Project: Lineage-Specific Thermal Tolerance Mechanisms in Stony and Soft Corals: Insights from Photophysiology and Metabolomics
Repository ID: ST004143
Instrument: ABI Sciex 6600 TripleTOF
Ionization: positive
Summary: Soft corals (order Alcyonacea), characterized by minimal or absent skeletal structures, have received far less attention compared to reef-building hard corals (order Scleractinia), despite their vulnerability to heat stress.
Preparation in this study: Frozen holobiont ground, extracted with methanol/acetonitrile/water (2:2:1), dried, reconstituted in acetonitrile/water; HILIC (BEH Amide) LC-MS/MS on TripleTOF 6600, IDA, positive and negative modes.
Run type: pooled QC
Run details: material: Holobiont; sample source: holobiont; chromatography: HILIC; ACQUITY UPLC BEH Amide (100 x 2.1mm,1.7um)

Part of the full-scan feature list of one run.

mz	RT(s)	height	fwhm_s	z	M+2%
388.843	414	9.9e5	9	-	-
295.129	415	5.3e6	3	1	-
264.090	416	2.8e6	3	-	-
397.161	416	1.1e6	9	-	-
160.106	416	1.1e6	9	-	-
96.056	417	5.2e6	40	-	-
123.055	417	1.6e6	106	-	-
126.077	419	9.4e6	4	-	-
439.142	421	1.5e7	3	1	-
104.107	422	4.9e6	37	-	-
455.116	422	1.1e6	3	-	-
126.078	422	9.1e6	4	-	-
182.078	425	5.1e6	12	1	-
329.007	426	2.2e6	78	1	-
146.081	426	1.5e7	10	-	-
344.984	426	1.4e6	76	-	-
214.109	429	9.7e5	126	-	-
83.060	430	9.2e6	196	-	-
128.954	430	2.2e6	63	-	-
123.067	430	1.6e6	136	-	-
187.098	430	1.4e6	127	-	-
126.077	434	9.7e6	3	-	-
146.081	436	1.4e7	3	-	-
126.078	436	9.7e6	4	-	-
414.198	438	1.6e6	5	1	-
262.982	438	1.8e6	99	-	-
126.078	440	9.2e6	3	-	-
126.078	443	9.8e6	4	-	-
247.004	451	2.5e6	101	1	-
126.078	452	9.6e6	7	-	-
112.062	452	5.4e6	3	-	-
247.096	452	1.4e6	4	-	-
112.062	454	5.7e6	5	-	-
126.078	458	9.6e6	11	-	-
146.081	460	1.1e7	21	-	-
112.062	462	5.3e6	6	-	-
112.062	466	5.3e6	3	1	-
112.062	468	5.5e6	3	1	-
126.078	472	9.4e6	3	-	-
114.103	481	1.6e6	136	-	-
126.077	482	9.2e6	11	-	-
166.051	484	1.0e6	178	-	-
165.051	486	9.1e6	209	1	-
322.990	486	1.4e6	106	1	-
404.993	486	1.2e6	99	-	-
181.028	486	3.0e6	209	-	-
72.081	486	1.5e6	174	-	-
131.129	487	7.4e6	171	-	-
140.002	487	7.3e6	178	-	-
167.049	488	1.4e6	179	-	-
124.024	489	4.2e6	178	-	-
146.081	490	1.2e7	58	-	-
112.062	494	5.1e6	6	-	-
442.747	500	1.2e6	6	2	-
98.975	503	1.8e6	179	-	-
112.062	504	5.1e6	9	-	-
126.078	505	9.2e6	10	-	-
112.062	511	4.6e6	4	-	-
203.150	511	2.3e6	35	-	-
112.062	513	4.9e6	8	1	-
371.265	518	1.6e6	6	1	-
126.078	520	8.9e6	18	-	-
189.160	523	5.2e6	9	1	-
142.035	529	4.9e6	179	-	-
126.078	529	8.8e6	5	-	-
112.062	529	4.6e6	5	-	-
116.046	529	1.7e6	213	-	-
126.077	532	9.0e6	3	-	-
112.062	532	5.0e6	3	-	-
170.092	532	2.0e6	116	-	-
175.119	533	1.4e6	35	-	-
373.244	534	2.3e6	8	1	-
112.062	535	5.0e6	15	-	-
126.078	541	8.6e6	9	-	-
146.118	541	2.3e6	3	-	-
132.102	541	1.3e6	3	-	-
321.913	543	2.7e6	69	-	-
101.035	546	1.5e6	216	-	-
126.077	547	8.5e6	7	-	-
144.982	548	2.0e6	104	-	-
126.077	551	8.8e6	4	-	-
112.062	552	4.6e6	5	-	-
277.110	561	6.9e6	10	1	4
112.062	561	4.9e6	9	-	-
99.044	561	4.4e6	10	1	-
117.055	561	2.4e6	10	-	-
139.059	561	9.7e5	8	-	-
179.074	561	6.0e6	10	-	-
171.066	561	2.6e6	11	2	-
158.012	568	1.4e6	179	-	-
202.107	569	2.3e6	15	-	-
146.118	569	2.0e6	4	-	-
112.062	571	4.9e6	11	-	-
126.077	577	9.4e6	11	-	-
112.062	577	4.8e6	4	-	-
112.062	579	5.1e6	5	-	-
183.061	582	1.3e6	114	1	-
146.118	584	4.8e6	3	-	-
162.112	584	4.5e6	3	1	-
104.107	584	4.0e6	4	-	-
